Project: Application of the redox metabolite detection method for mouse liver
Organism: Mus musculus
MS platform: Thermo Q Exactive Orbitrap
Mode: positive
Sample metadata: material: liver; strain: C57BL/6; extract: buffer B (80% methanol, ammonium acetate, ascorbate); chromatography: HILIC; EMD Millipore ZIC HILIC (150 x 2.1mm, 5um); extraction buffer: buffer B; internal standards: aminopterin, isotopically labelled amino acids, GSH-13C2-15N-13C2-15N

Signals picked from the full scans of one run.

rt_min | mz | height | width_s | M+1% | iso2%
10.56 | 117.102 | 2.4e4 | 24 | - | -
10.56 | 308.279 | 2.1e4 | 9 | - | -
10.56 | 405.300 | 1.8e4 | 9 | - | -
10.60 | 324.059 | 2.0e5 | 28 | - | -
10.60 | 346.041 | 6.5e4 | 28 | - | -
10.60 | 297.916 | 4.3e4 | 33 | - | -
10.60 | 283.967 | 4.0e4 | 11 | - | -
10.60 | 305.949 | 3.3e4 | 11 | - | -
10.60 | 172.097 | 2.9e4 | 90 | - | -
10.60 | 446.020 | 2.8e4 | 9 | - | -
10.60 | 128.082 | 1.9e4 | 13 | - | -
10.63 | 218.984 | 1.3e5 | 68 | - | -
10.63 | 263.124 | 7.3e4 | 11 | - | -
10.63 | 278.063 | 5.2e4 | 24 | - | -
10.63 | 335.135 | 4.5e4 | 18 | - | -
10.63 | 177.958 | 4.3e4 | 20 | - | -
10.63 | 402.056 | 4.1e4 | 9 | - | -
10.63 | 112.087 | 4.0e4 | 37 | - | -
10.63 | 382.865 | 3.8e4 | 13 | - | -
10.63 | 252.123 | 3.7e4 | 55 | - | -
10.63 | 190.050 | 3.3e4 | 24 | - | -
10.63 | 251.047 | 3.0e4 | 9 | - | -
10.63 | 468.389 | 3.0e4 | 11 | - | -
10.63 | 236.113 | 2.6e4 | 22 | - | -
10.63 | 305.268 | 2.5e4 | 18 | - | -
10.63 | 220.178 | 2.2e4 | 9 | - | -
10.63 | 166.086 | 2.0e4 | 9 | - | -
10.63 | 293.945 | 1.9e4 | 11 | - | -
10.67 | 335.073 | 2.1e5 | 15 | - | -
10.67 | 374.129 | 2.0e5 | 18 | 19 | -
10.67 | 305.001 | 1.8e5 | 22 | - | -
10.67 | 342.139 | 1.7e5 | 9 | - | -
10.67 | 109.029 | 1.4e5 | 15 | - | -
10.67 | 258.110 | 1.1e5 | 9 | - | -
10.67 | 309.129 | 9.8e4 | 7 | - | -
10.67 | 203.007 | 7.0e4 | 44 | - | -
10.67 | 207.005 | 6.5e4 | 15 | - | -
10.67 | 357.055 | 6.2e4 | 13 | - | -
10.67 | 316.961 | 5.0e4 | 15 | - | -
10.67 | 402.160 | 4.2e4 | 11 | - | -
10.67 | 573.491 | 3.5e4 | 39 | - | -
10.67 | 265.180 | 3.2e4 | 24 | - | -
10.67 | 360.996 | 3.2e4 | 18 | - | -
10.67 | 112.051 | 3.0e4 | 26 | - | -
10.67 | 132.102 | 3.0e4 | 33 | - | -
10.67 | 230.140 | 2.9e4 | 39 | - | -
10.67 | 319.898 | 2.7e4 | 9 | - | -
10.67 | 183.975 | 2.4e4 | 11 | - | -
10.67 | 357.283 | 2.3e4 | 26 | - | -
10.67 | 122.097 | 2.2e4 | 9 | - | -
10.71 | 262.907 | 1.5e5 | 18 | - | -
10.71 | 402.978 | 6.3e4 | 22 | - | -
10.71 | 298.993 | 3.9e4 | 20 | - | -
10.71 | 236.995 | 3.7e4 | 33 | - | -
10.71 | 145.050 | 3.6e4 | 22 | - | -
10.71 | 260.011 | 3.5e4 | 39 | - | -
10.71 | 168.123 | 3.3e4 | 42 | - | -
10.71 | 217.107 | 3.1e4 | 22 | - | -
10.71 | 320.975 | 3.0e4 | 11 | - | -
10.71 | 565.030 | 2.7e4 | 9 | - | -
10.71 | 300.983 | 2.4e4 | 11 | - | -
10.71 | 488.300 | 2.3e4 | 11 | - | -
10.71 | 126.091 | 2.2e4 | 9 | - | -
10.71 | 124.938 | 2.2e4 | 9 | - | -
10.71 | 222.113 | 2.2e4 | 9 | - | -
10.74 | 631.149 | 9.7e4 | 15 | - | -
10.74 | 276.155 | 9.0e4 | 18 | - | -
10.74 | 424.960 | 4.7e4 | 18 | - | -
10.74 | 253.180 | 2.8e4 | 26 | - | -
10.74 | 166.108 | 2.8e4 | 28 | - | -
10.74 | 211.169 | 2.8e4 | 26 | - | -
10.74 | 123.117 | 2.5e4 | 22 | - | -
10.78 | 290.134 | 8.0e4 | 15 | - | -
10.78 | 245.057 | 5.6e4 | 13 | - | -
10.78 | 300.891 | 5.5e4 | 24 | - | -
10.78 | 225.016 | 5.2e4 | 20 | - | -
10.78 | 306.095 | 4.4e4 | 18 | - | -
10.78 | 148.025 | 3.3e4 | 94 | - | -
10.78 | 252.159 | 2.6e4 | 22 | - | -
10.78 | 314.147 | 2.3e4 | 13 | - | -
10.82 | 162.113 | 1.0e5 | 11 | - | -
10.82 | 219.134 | 5.1e4 | 11 | - | -
10.82 | 153.091 | 4.6e4 | 15 | - | -
10.82 | 255.026 | 4.5e4 | 11 | - | -
10.82 | 522.203 | 4.3e4 | 24 | - | -
10.82 | 312.167 | 3.6e4 | 37 | - | -
10.82 | 454.970 | 3.5e4 | 9 | - | -
10.82 | 191.128 | 3.3e4 | 9 | - | -
10.82 | 208.191 | 3.2e4 | 57 | - | -
10.82 | 183.102 | 2.4e4 | 9 | - | -
10.82 | 400.305 | 2.2e4 | 9 | - | -
10.82 | 191.010 | 2.1e4 | 11 | - | -
10.85 | 335.011 | 1.1e5 | 15 | - | -
10.85 | 140.995 | 9.9e4 | 11 | - | -
10.85 | 372.952 | 5.9e4 | 20 | - | -
10.85 | 527.159 | 5.5e4 | 26 | - | -
10.85 | 432.988 | 5.4e4 | 11 | - | -
10.85 | 336.105 | 4.7e4 | 13 | - | -
10.85 | 139.039 | 4.7e4 | 15 | - | -
10.85 | 309.094 | 3.7e4 | 11 | - | -
10.85 | 190.050 | 3.5e4 | 136 | - | -
10.85 | 256.263 | 3.4e4 | 35 | - | -
10.85 | 236.029 | 3.1e4 | 9 | - | -
10.85 | 158.118 | 2.5e4 | 26 | - | -
10.85 | 297.058 | 2.3e4 | 9 | - | -
10.85 | 141.066 | 2.3e4 | 24 | - | -
10.85 | 570.457 | 2.3e4 | 9 | - | -
10.85 | 239.128 | 2.2e4 | 9 | - | -
10.89 | 284.197 | 1.2e5 | 44 | - | -
10.89 | 389.132 | 8.7e4 | 15 | - | -
10.89 | 214.048 | 5.9e4 | 13 | - | -
10.89 | 465.377 | 4.5e4 | 35 | - | -
10.89 | 290.063 | 4.4e4 | 13 | - | -
10.89 | 144.102 | 3.8e4 | 26 | - | -
10.89 | 232.170 | 3.5e4 | 77 | - | -
10.89 | 214.180 | 3.5e4 | 26 | - | -
10.89 | 468.389 | 3.4e4 | 11 | - | -
10.89 | 526.431 | 3.2e4 | 39 | - | -
10.89 | 580.322 | 3.2e4 | 26 | - | -
10.89 | 394.352 | 3.2e4 | 31 | - | -
10.89 | 444.332 | 3.0e4 | 9 | - | -
10.89 | 338.144 | 3.0e4 | 18 | - | -
10.89 | 469.049 | 2.9e4 | 13 | - | -
10.89 | 340.394 | 2.8e4 | 13 | - | -
10.89 | 374.063 | 2.8e4 | 35 | - | -
10.89 | 107.070 | 2.7e4 | 28 | - | -
10.89 | 154.098 | 2.7e4 | 9 | - | -
10.89 | 251.047 | 2.7e4 | 11 | - | -
10.89 | 125.096 | 2.6e4 | 20 | - | -
10.89 | 166.086 | 2.5e4 | 13 | - | -
10.89 | 280.162 | 2.4e4 | 13 | - | -
10.89 | 380.337 | 2.4e4 | 13 | - | -
10.89 | 216.018 | 2.3e4 | 9 | - | -
10.89 | 170.129 | 2.3e4 | 15 | - | -
10.89 | 140.118 | 2.0e4 | 9 | - | -
10.93 | 252.992 | 1.4e5 | 22 | - | -
10.93 | 181.008 | 1.2e5 | 24 | - | -
10.93 | 274.975 | 4.3e4 | 26 | - | -
10.93 | 350.326 | 4.0e4 | 15 | - | -
10.93 | 303.047 | 3.8e4 | 15 | - | -
10.93 | 125.107 | 3.1e4 | 15 | - | -
10.93 | 488.300 | 2.5e4 | 24 | - | -
10.93 | 364.136 | 2.1e4 | 20 | - | -
10.96 | 508.003 | 2.1e5 | 22 | 15 | -
10.96 | 291.155 | 3.8e4 | 9 | - | -
10.96 | 570.999 | 3.1e4 | 18 | - | -
10.96 | 758.219 | 2.7e4 | 18 | - | -
10.96 | 308.279 | 2.6e4 | 20 | - | -
10.96 | 127.075 | 2.3e4 | 20 | - | -
10.96 | 654.060 | 2.3e4 | 9 | - | -
11.00 | 611.026 | 1.3e5 | 15 | - | -
11.00 | 426.991 | 9.3e4 | 15 | - | -
11.00 | 90.091 | 4.7e4 | 46 | - | -
11.00 | 179.064 | 3.3e4 | 50 | - | -
11.00 | 332.999 | 3.2e4 | 22 | - | -
11.00 | 236.113 | 3.2e4 | 18 | - | -
11.00 | 421.322 | 3.1e4 | 77 | - | -
11.00 | 72.081 | 3.1e4 | 18 | - | -
11.00 | 332.005 | 2.8e4 | 15 | - | -
11.00 | 211.169 | 2.6e4 | 9 | - | -
11.03 | 529.970 | 6.6e4 | 24 | - | -
11.03 | 116.071 | 4.6e4 | 33 | - | -
11.03 | 250.188 | 3.5e4 | 53 | - | -
11.03 | 186.149 | 3.4e4 | 66 | - | -
11.03 | 241.155 | 3.4e4 | 31 | - | -
11.03 | 358.980 | 3.3e4 | 20 | - | -
11.03 | 174.992 | 3.1e4 | 64 | - | -
11.03 | 191.066 | 3.1e4 | 11 | - | -
11.03 | 155.118 | 3.0e4 | 44 | - | -
11.03 | 138.091 | 2.9e4 | 39 | - | -
11.03 | 126.066 | 2.7e4 | 35 | - | -
11.03 | 276.119 | 2.5e4 | 9 | - | -
11.03 | 357.283 | 2.4e4 | 13 | - | -
11.03 | 319.898 | 2.0e4 | 9 | - | -
11.03 | 169.086 | 1.9e4 | 18 | - | -
11.07 | 685.203 | 3.3e4 | 13 | - | -
11.07 | 253.118 | 3.2e4 | 13 | - | -
11.07 | 177.958 | 3.1e4 | 18 | - | -
11.07 | 187.133 | 2.9e4 | 22 | - | -
11.07 | 220.178 | 2.7e4 | 20 | - | -
11.07 | 362.211 | 2.6e4 | 15 | - | -
11.07 | 158.118 | 2.5e4 | 20 | - | -
11.07 | 551.954 | 2.1e4 | 9 | - | -
11.07 | 137.984 | 2.0e4 | 9 | - | -
11.07 | 173.154 | 2.0e4 | 9 | - | -
11.11 | 340.267 | 3.4e4 | 31 | - | -
11.11 | 402.021 | 3.2e4 | 9 | - | -
11.11 | 117.102 | 3.2e4 | 44 | - | -
11.11 | 125.038 | 2.9e4 | 13 | - | -
11.11 | 305.145 | 2.9e4 | 13 | - | -
11.11 | 139.075 | 2.6e4 | 18 | - | -
11.11 | 244.190 | 2.3e4 | 9 | - | -
11.11 | 226.098 | 2.2e4 | 13 | - | -
11.11 | 116.002 | 2.1e4 | 9 | - | -
11.14 | 408.029 | 1.2e5 | 13 | - | -
11.14 | 506.007 | 6.3e4 | 13 | - | -
11.14 | 443.039 | 4.9e4 | 13 | - | -
11.14 | 727.122 | 3.5e4 | 9 | - | -
11.14 | 157.134 | 3.4e4 | 11 | - | -
11.14 | 330.073 | 3.2e4 | 24 | - | -
11.14 | 561.082 | 3.1e4 | 9 | - | -
11.14 | 265.180 | 3.0e4 | 13 | - | -
11.14 | 183.102 | 3.0e4 | 33 | - | -
11.14 | 431.384 | 2.8e4 | 44 | - | -
11.14 | 217.107 | 2.3e4 | 20 | - | -
11.18 | 291.130 | 8.2e4 | 15 | - | -
11.18 | 646.077 | 6.5e4 | 11 | - | -
11.18 | 766.063 | 5.8e4 | 18 | - | -
11.18 | 624.094 | 4.7e4 | 13 | - | -
11.18 | 322.295 | 3.6e4 | 151 | - | -
11.18 | 668.058 | 3.2e4 | 11 | - | -
11.18 | 194.175 | 3.2e4 | 70 | - | -
11.18 | 168.138 | 2.5e4 | 13 | - | -
11.18 | 170.129 | 2.3e4 | 11 | - | -
11.18 | 139.087 | 2.2e4 | 15 | - | -
11.22 | 372.545 | 1.1e5 | 15 | - | -
11.22 | 109.101 | 2.6e4 | 28 | - | -
11.22 | 238.180 | 1.8e4 | 11 | - | -
11.25 | 342.139 | 1.1e5 | 7 | - | -
11.25 | 298.993 | 6.0e4 | 15 | - | -
11.25 | 306.094 | 5.8e4 | 13 | - | -
11.25 | 295.150 | 4.1e4 | 15 | - | -
11.25 | 260.053 | 3.9e4 | 11 | - | -
11.25 | 104.111 | 3.2e4 | 15 | - | -
11.25 | 424.363 | 3.1e4 | 20 | - | -
11.25 | 327.078 | 2.9e4 | 68 | - | -
11.25 | 118.069 | 2.6e4 | 28 | - | -
11.25 | 110.071 | 2.5e4 | 15 | - | -
11.25 | 138.066 | 2.0e4 | 13 | - | -
11.29 | 543.050 | 1.1e5 | 11 | - | -
11.29 | 521.067 | 1.1e5 | 11 | - | -
11.29 | 340.010 | 9.1e4 | 15 | - | -
11.29 | 565.031 | 9.1e4 | 11 | - | -
11.29 | 402.978 | 7.5e4 | 15 | - | -
11.29 | 360.996 | 6.9e4 | 13 | - | -
11.29 | 326.982 | 6.6e4 | 18 | - | -
11.29 | 373.049 | 4.1e4 | 15 | - | -
11.29 | 361.992 | 3.4e4 | 11 | - | -
11.29 | 191.128 | 3.2e4 | 9 | - | -
11.29 | 125.096 | 2.9e4 | 31 | - | -
11.29 | 351.068 | 2.7e4 | 11 | - | -
11.29 | 324.033 | 2.1e4 | 9 | - | -
11.29 | 131.086 | 2.1e4 | 26 | - | -
11.29 | 105.104 | 2.0e4 | 11 | - | -
11.29 | 234.134 | 2.0e4 | 9 | - | -
11.33 | 431.102 | 6.7e4 | 13 | - | -
11.33 | 333.058 | 6.2e4 | 18 | - | -
11.33 | 424.960 | 5.9e4 | 20 | - | -
11.33 | 320.975 | 4.4e4 | 15 | - | -
11.33 | 109.028 | 2.9e4 | 9 | - | -
11.33 | 185.154 | 2.8e4 | 26 | - | -
11.33 | 122.060 | 2.8e4 | 26 | - | -
11.33 | 140.995 | 2.7e4 | 11 | - | -
11.33 | 320.966 | 2.7e4 | 11 | - | -
11.33 | 125.038 | 2.4e4 | 11 | - | -
11.33 | 550.217 | 2.4e4 | 28 | - | -
11.33 | 84.044 | 2.4e4 | 9 | - | -
11.33 | 685.203 | 2.3e4 | 13 | - | -
11.33 | 177.091 | 2.3e4 | 18 | - | -
11.33 | 282.926 | 1.9e4 | 9 | - | -
11.36 | 560.079 | 1.2e5 | 31 | - | -
11.36 | 746.098 | 9.4e4 | 14 | - | -
11.36 | 677.151 | 5.2e4 | 13 | - | -
11.36 | 123.117 | 3.1e4 | 42 | - | -
11.36 | 689.209 | 2.9e4 | 15 | - | -
11.36 | 107.070 | 2.9e4 | 33 | - | -
11.36 | 157.134 | 2.5e4 | 24 | - | -
11.36 | 180.160 | 2.0e4 | 9 | - | -
11.40 | 655.170 | 1.6e5 | 13 | 25 | -
11.40 | 537.099 | 4.7e4 | 13 | - | -
11.40 | 82.014 | 3.6e4 | 350 | - | -
11.40 | 582.060 | 3.6e4 | 28 | - | -
11.40 | 611.184 | 3.5e4 | 101 | - | -
11.40 | 101.060 | 3.1e4 | 81 | - | -
11.40 | 168.946 | 2.7e4 | 15 | - | -
11.40 | 115.075 | 2.6e4 | 9 | - | -
11.40 | 448.350 | 2.2e4 | 11 | - | -
11.44 | 217.950 | 9.1e4 | 72 | - | -
11.44 | 139.112 | 3.7e4 | 46 | - | -
11.44 | 287.221 | 3.4e4 | 90 | - | -
11.44 | 252.159 | 2.2e4 | 15 | - | -
11.47 | 164.930 | 1.7e5 | 72 | - | -
11.47 | 311.102 | 6.1e4 | 13 | - | -
11.47 | 144.928 | 5.9e4 | 31 | - | -
11.47 | 192.050 | 5.8e4 | 15 | - | -
11.47 | 220.925 | 5.4e4 | 24 | - | -
11.47 | 162.929 | 5.1e4 | 46 | - | -
11.47 | 270.064 | 5.0e4 | 13 | - | -
11.47 | 125.107 | 4.6e4 | 59 | - | -
11.47 | 250.051 | 3.7e4 | 18 | - | -
11.47 | 146.081 | 3.1e4 | 20 | - | -
11.47 | 173.021 | 2.3e4 | 9 | - | -
11.47 | 460.269 | 2.3e4 | 15 | - | -
11.47 | 570.457 | 2.2e4 | 9 | - | -
11.47 | 150.103 | 2.2e4 | 13 | - | -
11.51 | 186.912 | 5.0e4 | 24 | - | -
11.51 | 238.898 | 3.7e4 | 24 | - | -
11.51 | 180.045 | 3.7e4 | 59 | - | -
11.51 | 234.918 | 3.3e4 | 13 | - | -
11.51 | 122.006 | 3.1e4 | 20 | - | -
11.51 | 148.061 | 2.5e4 | 20 | - | -
11.51 | 124.041 | 2.4e4 | 11 | - | -
11.55 | 202.922 | 9.2e4 | 26 | - | -
11.55 | 758.568 | 7.7e4 | 13 | - | -
11.55 | 136.950 | 6.4e4 | 28 | - | -
11.55 | 96.957 | 4.4e4 | 50 | - | -
11.55 | 239.932 | 4.1e4 | 55 | - | -
11.55 | 173.165 | 3.0e4 | 20 | - | -
11.55 | 198.001 | 2.9e4 | 22 | - | -
11.55 | 280.105 | 2.5e4 | 20 | - | -
11.55 | 187.133 | 2.4e4 | 15 | - | -
11.55 | 188.176 | 1.9e4 | 11 | - | -
11.58 | 112.087 | 4.6e4 | 63 | - | -
11.58 | 186.944 | 4.5e4 | 24 | - | -
11.58 | 165.114 | 4.2e4 | 28 | - | -
11.58 | 132.102 | 3.9e4 | 46 | - | -
11.58 | 312.167 | 3.2e4 | 18 | - | -
11.58 | 198.906 | 3.0e4 | 20 | - | -
11.58 | 154.086 | 2.8e4 | 15 | - | -
11.58 | 252.123 | 2.6e4 | 18 | - | -
11.58 | 664.462 | 2.6e4 | 20 | - | -
11.58 | 157.122 | 2.5e4 | 20 | - | -
11.58 | 202.069 | 2.5e4 | 9 | - | -
11.58 | 126.066 | 2.5e4 | 15 | - | -
11.58 | 220.133 | 2.5e4 | 26 | - | -
11.58 | 242.907 | 2.4e4 | 13 | - | -
11.58 | 225.196 | 2.4e4 | 31 | - | -
11.58 | 380.337 | 2.1e4 | 15 | - | -
11.58 | 448.349 | 2.0e4 | 15 | - | -
11.62 | 319.150 | 9.5e4 | 15 | - | -
11.62 | 122.071 | 8.2e4 | 44 | - | -
11.62 | 173.092 | 5.4e4 | 24 | - | -
11.62 | 137.046 | 4.9e4 | 26 | - | -
11.62 | 138.103 | 4.2e4 | 48 | - | -
11.62 | 173.154 | 3.1e4 | 13 | - | -
11.62 | 137.984 | 3.1e4 | 26 | - | -
11.62 | 155.082 | 3.0e4 | 13 | - | -
11.62 | 137.082 | 3.0e4 | 9 | - | -
11.62 | 449.367 | 2.8e4 | 9 | - | -
11.62 | 444.332 | 2.8e4 | 11 | - | -
11.62 | 164.136 | 2.6e4 | 11 | - | -
11.62 | 166.108 | 2.6e4 | 9 | - | -
11.62 | 230.140 | 2.5e4 | 28 | - | -
11.62 | 424.363 | 2.0e4 | 13 | - | -
11.66 | 156.949 | 3.9e4 | 11 | - | -
11.66 | 142.086 | 2.8e4 | 22 | - | -
11.66 | 232.169 | 2.4e4 | 15 | - | -
11.69 | 128.082 | 2.8e4 | 22 | - | -
11.73 | 679.105 | 1.1e5 | 26 | - | -
11.73 | 175.144 | 8.2e4 | 15 | - | -
11.73 | 211.169 | 2.7e4 | 13 | - | -
11.73 | 280.162 | 2.3e4 | 15 | - | -
11.73 | 144.048 | 2.0e4 | 13 | - | -
11.76 | 139.018 | 1.8e5 | 13 | - | -
11.76 | 234.077 | 1.5e5 | 35 | - | -
11.76 | 673.090 | 1.1e5 | 22 | 33 | -
11.76 | 323.144 | 9.8e4 | 18 | - | -
11.76 | 234.097 | 6.4e4 | 15 | - | -
11.76 | 370.098 | 4.5e4 | 13 | - | -
11.76 | 659.121 | 4.1e4 | 18 | - | -
11.76 | 150.027 | 3.8e4 | 57 | - | -
11.76 | 484.277 | 3.7e4 | 9 | - | -
11.76 | 252.123 | 2.9e4 | 50 | - | -
11.76 | 222.113 | 2.8e4 | 11 | - | -
11.76 | 237.170 | 2.7e4 | 39 | - | -
11.76 | 701.085 | 2.7e4 | 24 | - | -
11.76 | 109.101 | 2.6e4 | 9 | - | -
11.76 | 357.283 | 2.6e4 | 20 | - | -
11.76 | 214.180 | 2.4e4 | 11 | - | -
11.76 | 122.060 | 2.4e4 | 15 | - | -
11.76 | 277.179 | 2.0e4 | 9 | - | -
11.80 | 258.110 | 1.8e5 | 9 | - | -
11.80 | 147.076 | 1.8e5 | 35 | - | -
11.80 | 305.134 | 1.6e5 | 11 | - | -
11.80 | 484.116 | 1.6e5 | 13 | - | -
11.80 | 208.118 | 1.4e5 | 20 | - | -
11.80 | 308.081 | 1.4e5 | 13 | 22 | -
11.80 | 252.108 | 1.1e5 | 18 | - | -
11.80 | 70.571 | 1.0e5 | 15 | - | -
11.80 | 242.642 | 9.7e4 | 20 | 37 | -
11.80 | 70.569 | 7.9e4 | 15 | - | -
11.80 | 214.091 | 7.7e4 | 20 | - | -
11.80 | 671.074 | 7.5e4 | 20 | - | -
11.80 | 266.123 | 7.2e4 | 15 | - | -
11.80 | 658.127 | 6.5e4 | 24 | - | -
11.80 | 375.053 | 5.9e4 | 15 | - | -
11.80 | 654.114 | 5.7e4 | 15 | 49 | -
11.80 | 643.123 | 5.4e4 | 13 | - | -
11.80 | 262.050 | 3.7e4 | 13 | - | -
11.80 | 138.055 | 3.5e4 | 79 | - | -
11.80 | 350.326 | 3.4e4 | 39 | - | -
11.80 | 236.113 | 3.4e4 | 61 | - | -
11.80 | 415.211 | 3.2e4 | 44 | - | -
11.80 | 691.135 | 3.1e4 | 9 | - | -
11.80 | 84.044 | 2.9e4 | 15 | - | -
11.80 | 168.123 | 2.9e4 | 64 | - | -
11.80 | 263.087 | 2.9e4 | 9 | - | -
11.80 | 240.142 | 2.7e4 | 15 | - | -
11.80 | 157.122 | 2.7e4 | 13 | - | -
11.80 | 759.220 | 2.2e4 | 22 | - | -
